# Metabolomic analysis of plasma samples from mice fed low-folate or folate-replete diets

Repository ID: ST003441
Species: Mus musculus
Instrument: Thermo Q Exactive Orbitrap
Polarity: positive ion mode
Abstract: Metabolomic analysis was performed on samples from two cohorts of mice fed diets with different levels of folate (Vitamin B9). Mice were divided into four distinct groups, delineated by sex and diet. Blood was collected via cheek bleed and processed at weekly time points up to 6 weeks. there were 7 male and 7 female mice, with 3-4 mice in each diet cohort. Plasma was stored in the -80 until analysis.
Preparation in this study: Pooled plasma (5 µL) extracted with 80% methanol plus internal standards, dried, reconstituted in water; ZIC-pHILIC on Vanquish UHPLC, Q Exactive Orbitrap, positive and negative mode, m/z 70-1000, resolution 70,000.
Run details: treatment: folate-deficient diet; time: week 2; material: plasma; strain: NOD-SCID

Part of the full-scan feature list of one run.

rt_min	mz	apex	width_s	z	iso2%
6.98	231.134	9.1e4	13	-	-
6.98	380.173	8.0e4	9	-	-
6.98	245.150	8.0e4	12	-	-
7.00	870.846	7.0e5	19	-	-
7.00	926.904	2.0e5	5	-	-
7.00	878.604	1.9e5	16	-	-
7.00	193.095	1.8e5	53	-	-
7.00	876.550	1.7e5	8	-	-
7.00	182.102	1.6e5	8	-	-
7.00	370.354	1.2e5	32	-	-
7.00	173.137	1.1e5	11	-	-
7.00	87.510	1.1e5	6	-	-
7.02	834.818	7.1e5	8	-	-
7.02	870.704	6.3e5	14	-	-
7.02	322.847	2.3e5	35	-	-
7.02	618.182	2.2e5	67	-	-
7.02	184.108	1.7e5	27	-	-
7.02	192.123	8.1e4	6	-	-
7.04	217.155	8.5e5	15	1	-
7.04	870.560	5.6e5	15	-	-
7.04	326.844	1.3e5	39	-	-
7.04	232.118	1.3e5	21	-	-
7.04	180.102	9.2e4	28	-	-
7.06	111.055	2.8e5	62	-	-
7.06	834.315	2.5e5	8	-	-
7.06	147.984	1.4e5	67	-	-
7.06	341.174	1.4e5	11	-	-
7.06	163.075	1.1e5	8	-	-
7.06	728.947	9.0e4	12	-	-
7.06	249.185	8.6e4	11	-	-
7.06	106.075	8.2e4	8	-	-
7.08	166.072	5.9e5	14	-	-
7.08	118.081	2.4e5	5	-	-
7.08	87.510	1.2e5	5	-	-
7.08	366.210	7.4e4	9	-	-
7.10	212.087	7.9e5	41	-	-
7.10	226.180	9.6e4	11	-	-
7.11	201.052	7.0e5	14	-	-
7.11	84.081	6.2e5	13	-	-
7.11	327.008	3.0e5	37	-	-
7.11	245.016	1.5e5	11	-	-
7.11	422.184	1.4e5	19	-	-
7.11	878.933	1.0e5	7	-	-
7.11	171.138	9.9e4	17	-	-
7.11	757.555	9.6e4	7	-	-
7.13	283.126	5.9e5	14	-	-
7.13	500.297	4.7e5	18	-	-
7.13	729.869	3.5e5	8	-	-
7.13	118.052	3.3e5	18	-	-
7.13	87.399	3.2e5	46	-	-
7.13	318.131	2.8e5	12	-	-
7.13	273.048	1.7e5	9	-	-
7.13	781.378	1.5e5	11	-	-
7.13	244.118	1.5e5	25	-	-
7.15	223.034	5.8e5	13	-	-
7.15	257.074	3.4e5	12	-	-
7.15	178.107	3.2e5	14	-	-
7.15	118.093	2.8e5	13	-	-
7.15	878.552	2.7e5	19	-	-
7.15	877.107	2.5e5	24	-	-
7.15	317.110	2.4e5	9	-	-
7.15	84.508	2.2e5	34	-	-
7.15	176.128	2.1e5	19	-	-
7.15	84.396	1.7e5	8	-	-
7.15	215.035	1.3e5	33	-	-
7.15	731.604	1.1e5	12	-	-
7.15	87.175	1.1e5	35	-	-
7.15	524.216	1.1e5	15	-	-
7.15	296.079	1.0e5	12	-	-
7.15	170.118	9.6e4	17	-	-
7.17	257.186	6.8e5	12	-	-
7.17	96.081	5.2e5	13	-	-
7.17	273.041	4.4e5	13	-	-
7.17	926.906	3.6e5	24	-	-
7.17	232.014	3.1e5	11	-	-
7.17	202.065	2.4e5	14	-	-
7.17	275.039	2.2e5	11	-	-
7.17	170.085	1.7e5	12	-	-
7.17	207.019	1.3e5	14	-	-
7.17	222.097	1.2e5	18	-	-
7.17	278.065	1.1e5	7	-	-
7.19	927.573	8.2e5	18	-	-
7.19	159.113	5.0e5	14	-	-
7.19	119.083	4.6e5	14	-	-
7.19	910.683	3.5e5	19	-	-
7.19	125.090	3.1e5	30	-	-
7.19	910.432	2.7e5	19	2	-
7.19	171.090	2.5e5	13	-	-
7.19	136.022	2.3e5	44	-	-
7.19	986.622	1.9e5	7	-	-
7.19	76.088	1.5e5	12	-	-
7.19	421.200	1.3e5	21	-	-
7.19	234.012	1.1e5	8	-	-
7.19	887.564	9.9e4	12	-	-
7.21	733.254	8.2e5	18	1	11
7.21	262.091	4.8e5	15	-	-
7.21	927.684	4.7e5	30	-	-
7.21	123.097	3.6e5	14	-	-
7.21	764.244	3.5e5	9	-	-
7.21	80.049	2.1e5	18	-	-
